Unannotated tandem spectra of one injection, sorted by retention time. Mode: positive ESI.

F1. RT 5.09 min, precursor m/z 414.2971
125.004, 65; 131.086, 77; 147.109, 71; 156.045, 75; 159.116, 60;
161.133, 61; 167.111, 66; 171.109, 60; 175.120, 63; 185.127, 60;
191.117, 55; 197.126, 59; 201.151, 54; 213.160, 90; 215.101, 59;
293.217, 62; 302.080, 59; 305.205, 61; 309.204, 56; 322.265, 68;
339.266, 71; 414.293, 1000

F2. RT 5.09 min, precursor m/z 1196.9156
303.106, 23; 414.169, 35; 414.198, 40; 414.300, 1000; 415.223, 27;
415.298, 250; 416.251, 27; 416.289, 30; 432.269, 29; 432.308, 150;
433.282, 34; 472.257, 20; 577.294, 46; 805.607, 37; 806.616, 25;
914.224, 20

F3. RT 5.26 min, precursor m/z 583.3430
95.062, 45; 112.106, 43; 151.042, 30; 184.077, 42; 193.026, 35;
197.124, 30; 220.057, 28; 291.269, 29; 312.110, 34; 407.225, 67;
407.311, 1000; 408.217, 34; 408.266, 60; 408.319, 399; 441.260, 27;
457.337, 54; 485.301, 31; 503.329, 75; 512.831, 27; 521.219, 27;
523.263, 31; 528.273, 230; 529.281, 37; 540.224, 52; 540.264, 66;
583.345, 73

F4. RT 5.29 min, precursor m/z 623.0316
248.983, 39; 269.934, 55; 274.926, 34; 287.947, 39; 289.943, 51;
290.927, 48; 291.940, 31; 311.943, 43; 331.952, 115; 333.953, 45;
349.967, 36; 351.960, 109; 352.948, 36; 353.954, 38; 373.962, 57;
391.972, 41; 393.968, 250; 395.968, 41; 411.984, 38; 413.977, 153;
415.974, 205; 455.987, 238; 457.986, 74; 475.994, 238; 476.998, 33;
477.991, 341; 478.982, 43; 494.010, 31; 539.879, 47; 540.006, 1000;
541.002, 132; 558.015, 346; 559.011, 31; 602.012, 37; 623.030, 857

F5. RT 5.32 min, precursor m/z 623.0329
125.993, 41; 204.976, 52; 269.937, 35; 287.948, 49; 289.944, 56;
290.928, 43; 291.937, 52; 311.951, 36; 329.958, 62; 331.951, 122;
333.942, 41; 351.958, 92; 352.950, 37; 353.958, 52; 354.940, 37;
371.965, 33; 373.958, 46; 393.975, 205; 395.970, 59; 413.976, 167;
415.970, 177; 455.987, 220; 457.983, 62; 475.996, 240; 476.999, 49;
477.987, 407; 478.988, 54; 540.005, 1000; 541.010, 101; 558.017, 374;
559.024, 42; 602.017, 42; 623.032, 980

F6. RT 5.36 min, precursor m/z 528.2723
148.003, 32; 165.088, 15; 185.130, 15; 191.146, 22; 255.185, 19;
255.214, 16; 283.127, 20; 291.244, 16; 394.243, 16; 470.159, 16;
487.284, 15; 526.248, 33; 528.271, 1000

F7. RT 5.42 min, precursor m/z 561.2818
142.939, 867; 144.935, 58; 148.000, 58; 160.947, 35; 441.285, 23;
441.332, 68; 442.261, 17; 442.330, 33; 522.261, 35; 526.293, 41;
527.297, 30; 528.291, 39; 540.268, 18; 559.271, 52; 561.284, 1000

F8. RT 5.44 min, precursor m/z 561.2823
109.099, 24; 121.107, 21; 126.024, 22; 142.939, 1000; 144.941, 49;
148.006, 41; 160.953, 34; 185.134, 21; 219.181, 30; 251.183, 21;
349.294, 23; 441.284, 22; 441.339, 77; 442.344, 27; 522.225, 32;
526.305, 36; 528.312, 40; 540.261, 35; 559.251, 31; 561.282, 863

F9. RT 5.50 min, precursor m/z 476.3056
104.108, 413; 146.968, 67; 210.148, 43; 250.182, 43; 263.093, 37;
279.199, 40; 310.297, 42; 373.221, 42; 399.329, 46; 417.061, 83;
417.239, 1000; 418.237, 199; 434.815, 39; 446.334, 40; 459.264, 40

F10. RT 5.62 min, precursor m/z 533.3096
104.107, 70; 105.066, 61; 143.078, 61; 177.172, 61; 196.915, 54;
199.152, 72; 201.169, 113; 202.057, 54; 203.146, 69; 214.155, 69;
227.167, 90; 228.181, 71; 241.195, 68; 245.184, 55; 254.198, 76;
255.214, 74; 256.222, 67; 291.243, 73; 299.237, 57; 363.306, 80;
381.318, 65; 399.236, 65; 399.327, 1000; 400.284, 58; 400.316, 142;
417.307, 102; 417.345, 94; 464.301, 55; 473.259, 361; 474.207, 61;
474.260, 184

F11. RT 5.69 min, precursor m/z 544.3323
104.108, 114; 105.115, 38; 124.994, 37; 131.088, 23; 141.026, 33;
153.122, 25; 184.029, 47; 184.072, 1000; 185.078, 50; 202.084, 33;
221.112, 24; 258.115, 58; 272.985, 27; 297.246, 23; 334.304, 23;
377.251, 25; 387.027, 24; 421.185, 24; 488.196, 27; 505.200, 25

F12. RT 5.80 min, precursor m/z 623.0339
125.992, 38; 204.973, 51; 247.935, 32; 269.935, 37; 287.950, 56;
289.938, 106; 290.928, 59; 291.938, 49; 292.930, 65; 311.945, 45;
329.939, 34; 331.955, 157; 333.948, 50; 349.963, 46; 351.961, 77;
353.957, 80; 354.953, 32; 371.973, 37; 373.956, 48; 391.976, 45;
393.971, 305; 395.964, 67; 413.978, 128; 415.974, 154; 416.965, 38;
455.984, 230; 457.981, 87; 475.992, 225; 477.991, 367; 478.973, 48;
496.006, 49; 539.900, 51; 540.006, 1000; 541.005, 129; 558.014, 322;
623.032, 913

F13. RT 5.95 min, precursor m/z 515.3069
101.059, 57; 104.069, 46; 104.110, 264; 109.105, 56; 126.017, 47;
134.995, 66; 140.068, 101; 145.123, 56; 146.956, 43; 146.983, 422;
161.134, 49; 179.183, 44; 184.072, 123; 201.166, 48; 213.165, 128;
215.184, 44; 217.980, 45; 227.142, 45; 227.173, 51; 236.986, 48;
239.188, 45; 313.273, 312; 326.961, 45; 354.176, 53; 415.225, 71;
459.171, 171; 459.245, 1000; 460.201, 59; 460.241, 104; 461.201, 43;
462.250, 59

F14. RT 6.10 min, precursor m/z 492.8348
104.107, 114; 116.103, 40; 125.000, 89; 136.012, 27; 144.094, 29;
151.076, 33; 184.073, 1000; 185.082, 46; 193.158, 159; 248.103, 26;
258.119, 30; 261.094, 26; 288.231, 27; 313.272, 46; 325.203, 35;
327.282, 40; 328.304, 33; 359.978, 27; 397.239, 34; 414.258, 36;
447.163, 27; 447.240, 116; 448.254, 29; 490.401, 36

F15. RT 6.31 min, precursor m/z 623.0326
247.934, 78; 248.973, 53; 269.936, 54; 274.929, 40; 287.943, 66;
289.947, 97; 290.924, 50; 291.933, 60; 309.949, 48; 311.000, 42;
311.946, 56; 329.945, 57; 331.946, 92; 333.946, 42; 336.956, 39;
349.956, 39; 351.956, 107; 352.948, 38; 353.950, 41; 373.964, 61;
393.971, 310; 394.964, 43; 395.964, 39; 413.974, 135; 415.977, 193;
455.989, 168; 457.991, 104; 475.990, 214; 477.986, 373; 478.979, 71;
540.006, 1000; 541.007, 124; 558.016, 403; 559.020, 53; 602.033, 44;
623.033, 900

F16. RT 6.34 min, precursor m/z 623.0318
125.990, 68; 191.951, 40; 204.973, 69; 269.936, 50; 287.948, 79;
289.943, 78; 290.927, 66; 292.921, 41; 309.958, 45; 329.955, 35;
331.953, 138; 333.950, 51; 351.957, 80; 353.947, 64; 373.948, 37;
391.967, 39; 393.970, 298; 395.958, 64; 411.979, 61; 413.976, 170;
414.969, 38; 415.966, 156; 416.954, 49; 455.992, 235; 457.987, 79;
475.990, 378; 476.991, 37; 477.987, 358; 478.987, 66; 520.000, 36;
540.006, 1000; 541.011, 115; 558.016, 401; 559.005, 49; 623.032, 955

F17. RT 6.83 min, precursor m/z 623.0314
125.994, 45; 168.005, 39; 269.941, 54; 274.940, 35; 287.947, 55;
289.943, 56; 290.930, 37; 291.937, 65; 331.949, 179; 333.956, 38;
349.961, 43; 351.960, 93; 352.937, 42; 353.960, 50; 354.932, 30;
371.972, 30; 373.960, 60; 393.973, 282; 395.965, 33; 413.976, 135;
415.968, 129; 455.987, 270; 457.015, 32; 457.986, 78; 475.993, 219;
477.982, 398; 478.997, 58; 494.010, 39; 495.998, 34; 540.006, 1000;
541.005, 140; 558.014, 354; 559.020, 31; 602.026, 38; 620.443, 31;
623.030, 879

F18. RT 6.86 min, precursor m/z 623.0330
125.992, 67; 204.979, 40; 245.933, 41; 247.930, 42; 248.982, 52;
254.927, 42; 274.939, 54; 287.947, 65; 288.929, 53; 289.942, 122;
290.931, 64; 291.936, 82; 311.946, 43; 329.954, 69; 331.949, 143;
333.932, 52; 349.945, 45; 349.965, 51; 351.958, 138; 353.950, 66;
393.968, 286; 395.957, 72; 413.974, 155; 415.969, 175; 455.987, 281;
457.962, 67; 457.988, 55; 475.910, 42; 475.991, 236; 477.988, 515;
478.988, 80; 540.006, 1000; 541.008, 155; 558.019, 370; 559.027, 44;
623.032, 824

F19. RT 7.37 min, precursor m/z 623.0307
204.975, 62; 245.940, 63; 247.931, 38; 267.946, 39; 269.935, 51;
287.941, 37; 289.943, 73; 311.943, 51; 329.960, 43; 331.954, 108;
333.947, 70; 351.958, 96; 352.945, 49; 353.957, 80; 371.962, 80;
373.964, 57; 391.972, 41; 393.973, 218; 395.972, 50; 411.992, 45;
413.975, 140; 414.954, 38; 415.972, 113; 455.988, 216; 456.993, 38;
457.979, 87; 475.987, 309; 477.991, 350; 479.002, 50; 539.910, 62;
540.006, 1000; 541.004, 133; 557.948, 38; 558.019, 358; 602.025, 37;
623.030, 864

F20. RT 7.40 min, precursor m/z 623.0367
123.994, 38; 245.933, 50; 269.938, 53; 287.952, 36; 289.943, 95;
290.927, 77; 291.944, 38; 292.928, 64; 329.961, 59; 331.955, 159;
333.948, 51; 349.966, 74; 351.964, 99; 352.946, 78; 353.947, 36;
373.968, 44; 391.968, 50; 393.913, 60; 393.971, 268; 395.967, 64;
413.971, 168; 415.978, 142; 416.963, 60; 455.985, 201; 457.986, 51;
475.991, 294; 476.996, 38; 477.993, 368; 478.977, 60; 494.009, 37;
540.007, 1000; 541.010, 121; 558.017, 411; 559.019, 40; 602.027, 37;
623.035, 730

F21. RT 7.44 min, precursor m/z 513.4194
104.103, 35; 128.082, 54; 158.097, 44; 161.128, 44; 184.078, 48;
256.272, 172; 257.273, 87; 283.262, 196; 284.257, 70; 323.329, 39;
448.276, 193; 511.302, 35; 511.337, 47; 511.392, 50; 513.423, 1000

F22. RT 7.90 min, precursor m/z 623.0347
123.020, 44; 158.969, 39; 204.970, 47; 216.920, 71; 226.950, 41;
287.938, 52; 289.934, 92; 290.930, 68; 291.938, 67; 311.953, 48;
329.942, 58; 331.952, 122; 333.951, 78; 349.960, 54; 351.954, 92;
353.948, 49; 393.964, 216; 395.957, 71; 413.964, 122; 414.961, 43;
415.974, 163; 455.984, 210; 475.995, 208; 477.005, 37; 477.987, 394;
478.979, 49; 493.997, 61; 495.987, 45; 539.834, 41; 539.898, 95;
540.006, 1000; 541.001, 107; 558.012, 336; 559.029, 67; 602.009, 55;
623.032, 805

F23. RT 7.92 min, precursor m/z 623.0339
148.961, 40; 158.965, 45; 204.972, 34; 216.935, 43; 228.973, 42;
287.943, 71; 288.927, 44; 289.935, 85; 290.934, 51; 291.938, 35;
309.956, 51; 311.950, 39; 329.963, 46; 331.924, 58; 331.958, 98;
349.963, 50; 351.956, 86; 352.954, 38; 353.962, 74; 371.975, 46;
391.978, 43; 393.972, 229; 395.969, 37; 413.976, 222; 415.978, 106;
455.987, 221; 457.988, 94; 475.950, 75; 475.996, 207; 477.987, 297;
478.988, 82; 540.007, 1000; 541.011, 118; 557.925, 37; 558.019, 318;
623.032, 768

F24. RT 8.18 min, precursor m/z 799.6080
171.003, 20; 184.073, 125; 189.015, 32; 200.956, 33; 301.139, 185;
413.265, 1000; 414.267, 122; 415.282, 26; 431.268, 21

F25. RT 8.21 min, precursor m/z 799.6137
184.036, 84; 184.074, 1000; 185.059, 52; 185.076, 75; 189.014, 61;
200.951, 157; 226.952, 236; 294.940, 83; 301.100, 58; 301.138, 166;
320.855, 87; 322.856, 52; 325.272, 56; 326.958, 73; 329.245, 70;
336.832, 71; 352.897, 62; 394.892, 54; 413.167, 62; 413.262, 931;
414.277, 124; 436.830, 54; 463.891, 53; 464.316, 52; 478.353, 55;
673.216, 52

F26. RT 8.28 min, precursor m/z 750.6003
158.965, 32; 171.008, 33; 184.074, 115; 190.018, 23; 216.925, 38;
226.955, 35; 301.082, 30; 301.143, 118; 336.921, 22; 352.939, 26;
360.322, 58; 409.323, 27; 413.261, 1000; 414.269, 220; 415.278, 48

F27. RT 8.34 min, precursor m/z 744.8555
129.994, 62; 158.966, 113; 184.072, 412; 200.955, 1000; 201.957, 79;
226.947, 92; 270.979, 73; 278.938, 53; 336.920, 110; 345.827, 58;
361.310, 56; 404.912, 123; 405.861, 59; 406.948, 51; 407.221, 61;
420.879, 51; 504.291, 53; 514.880, 67; 683.497, 68

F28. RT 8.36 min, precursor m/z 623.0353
125.994, 52; 158.962, 84; 186.959, 44; 200.945, 66; 216.921, 87;
226.951, 136; 232.908, 47; 243.940, 46; 245.938, 54; 247.929, 100;
267.934, 55; 269.943, 68; 289.945, 180; 290.930, 97; 309.005, 55;
311.957, 56; 331.951, 110; 349.974, 53; 351.965, 100; 353.962, 66;
354.956, 60; 393.972, 178; 413.973, 101; 414.981, 61; 415.969, 158;
455.973, 164; 457.972, 78; 475.982, 235; 477.987, 444; 505.397, 45;
540.007, 1000; 541.011, 95; 558.016, 473; 559.027, 75; 559.981, 44;
623.027, 744

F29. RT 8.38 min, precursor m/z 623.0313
125.993, 138; 158.963, 66; 200.952, 68; 216.924, 239; 226.951, 173;
269.934, 91; 287.920, 85; 287.952, 69; 289.941, 130; 290.925, 103;
308.938, 76; 309.952, 69; 311.948, 88; 331.957, 237; 333.953, 83;
351.946, 105; 352.930, 75; 353.955, 78; 373.963, 117; 393.972, 310;
413.962, 132; 413.991, 117; 415.975, 132; 455.942, 88; 455.988, 260;
457.982, 112; 475.986, 180; 477.987, 524; 478.987, 97; 493.981, 73;
540.006, 982; 541.015, 115; 542.014, 69; 558.016, 496; 559.006, 82;
623.031, 1000

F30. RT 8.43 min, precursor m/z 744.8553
95.093, 61; 135.000, 42; 184.075, 297; 200.953, 1000; 216.926, 63;
226.952, 102; 251.092, 46; 279.163, 43; 291.227, 43; 294.951, 72;
313.908, 41; 330.308, 46; 336.854, 90; 336.884, 86; 336.929, 288;
337.913, 81; 358.891, 42; 362.900, 70; 378.925, 58; 404.895, 139;
405.330, 49; 414.759, 42; 472.929, 53; 541.843, 48

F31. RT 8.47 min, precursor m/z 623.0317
168.009, 64; 216.928, 134; 226.951, 213; 265.955, 57; 268.923, 68;
269.933, 60; 289.941, 86; 291.938, 58; 311.955, 134; 329.936, 85;
331.957, 167; 336.938, 75; 351.942, 85; 353.952, 124; 373.972, 79;
393.942, 106; 393.977, 252; 395.935, 73; 395.965, 78; 413.974, 190;
415.956, 165; 416.953, 81; 455.948, 159; 455.983, 340; 475.921, 66;
475.997, 337; 477.983, 303; 478.988, 72; 494.010, 79; 540.002, 1000;
540.991, 74; 541.019, 72; 542.013, 57; 558.019, 316; 559.026, 62;
623.036, 822

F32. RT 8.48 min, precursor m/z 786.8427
125.001, 75; 158.968, 74; 174.955, 153; 184.074, 1000; 185.071, 41;
196.056, 30; 200.951, 256; 216.910, 31; 226.952, 57; 242.941, 102;
243.951, 53; 244.984, 96; 270.984, 30; 294.942, 34; 310.875, 41;
310.929, 212; 312.922, 46; 320.794, 36; 320.873, 47; 336.930, 54;
378.918, 144; 446.813, 46; 446.907, 62; 447.378, 39; 456.830, 37;
514.852, 31; 514.883, 54; 715.227, 30

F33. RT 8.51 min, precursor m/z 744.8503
146.978, 42; 158.961, 92; 184.074, 344; 184.895, 46; 200.846, 57;
200.952, 1000; 204.973, 44; 216.923, 73; 216.947, 59; 226.954, 260;
258.995, 42; 268.926, 48; 270.965, 46; 320.190, 43; 324.884, 48;
336.928, 284; 389.328, 42; 404.844, 84; 404.910, 99; 492.582, 44;
683.478, 49

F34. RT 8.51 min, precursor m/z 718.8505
135.007, 58; 174.956, 305; 175.028, 47; 184.041, 88; 184.071, 1000;
185.078, 119; 190.925, 48; 200.953, 189; 226.948, 193; 242.939, 197;
244.979, 71; 310.935, 244; 312.842, 69; 312.992, 40; 337.184, 47;
357.282, 41; 378.908, 162; 446.853, 41; 446.894, 108; 458.872, 47;
657.540, 47

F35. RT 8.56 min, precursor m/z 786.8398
146.965, 46; 158.902, 39; 158.964, 136; 174.955, 87; 184.074, 1000;
184.888, 41; 185.079, 46; 200.955, 282; 216.923, 81; 226.952, 156;
242.894, 43; 242.939, 241; 244.971, 52; 252.857, 55; 310.833, 66;
310.872, 68; 310.919, 249; 320.865, 41; 336.925, 72; 378.920, 119;
380.952, 45; 408.335, 50; 446.812, 53; 446.902, 54; 447.264, 46;
474.913, 50; 503.238, 40; 574.821, 43; 579.540, 58; 582.878, 42;
677.512, 44

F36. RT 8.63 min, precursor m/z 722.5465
134.980, 55; 158.963, 94; 174.956, 169; 184.074, 499; 185.070, 178;
196.154, 53; 200.950, 334; 208.883, 57; 216.925, 132; 226.924, 76;
226.957, 113; 242.944, 173; 244.970, 74; 284.937, 52; 310.908, 53;
310.934, 89; 336.921, 79; 378.883, 52; 379.919, 134; 433.225, 57;
541.744, 54; 542.457, 66; 685.451, 53; 720.466, 53; 722.555, 1000

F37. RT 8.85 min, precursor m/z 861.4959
158.968, 64; 158.993, 41; 184.079, 65; 200.952, 137; 204.089, 50;
208.884, 39; 216.891, 42; 216.924, 90; 218.920, 48; 226.949, 388;
228.071, 39; 244.854, 39; 268.954, 39; 286.125, 44; 320.870, 104;
336.855, 51; 336.937, 39; 352.895, 47; 362.930, 76; 384.868, 66;
385.875, 44; 390.952, 43; 404.917, 56; 420.870, 58; 422.871, 39;
430.910, 49; 447.313, 42; 454.889, 40; 456.848, 45; 553.383, 55;
554.388, 85; 632.834, 39; 861.497, 1000

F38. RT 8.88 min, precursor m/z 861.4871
158.963, 146; 200.926, 52; 200.956, 266; 216.925, 104; 218.926, 55;
226.951, 377; 270.989, 61; 284.923, 58; 294.958, 46; 310.939, 49;
318.870, 63; 320.875, 59; 338.934, 52; 341.193, 46; 348.192, 50;
352.917, 66; 378.909, 53; 446.909, 48; 454.002, 67; 456.836, 86;
861.490, 1000

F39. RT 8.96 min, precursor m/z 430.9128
120.084, 81; 158.964, 1000; 215.141, 58; 226.950, 632

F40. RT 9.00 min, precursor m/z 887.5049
184.072, 48; 200.959, 78; 216.920, 56; 226.950, 203; 242.941, 44;
270.975, 27; 275.900, 22; 286.956, 23; 294.930, 28; 310.922, 42;
324.904, 26; 336.912, 40; 342.884, 49; 352.793, 24; 352.919, 36;
354.843, 22; 362.932, 40; 378.903, 43; 378.936, 43; 394.896, 35;
404.920, 22; 410.875, 39; 411.877, 24; 446.906, 34; 447.340, 26;
472.886, 28; 475.156, 21; 479.037, 22; 508.184, 21; 514.893, 21;
544.266, 25; 548.826, 25; 556.862, 21; 625.843, 21; 885.503, 43;
887.506, 1000

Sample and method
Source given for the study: animalia
MS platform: maXis
Preparation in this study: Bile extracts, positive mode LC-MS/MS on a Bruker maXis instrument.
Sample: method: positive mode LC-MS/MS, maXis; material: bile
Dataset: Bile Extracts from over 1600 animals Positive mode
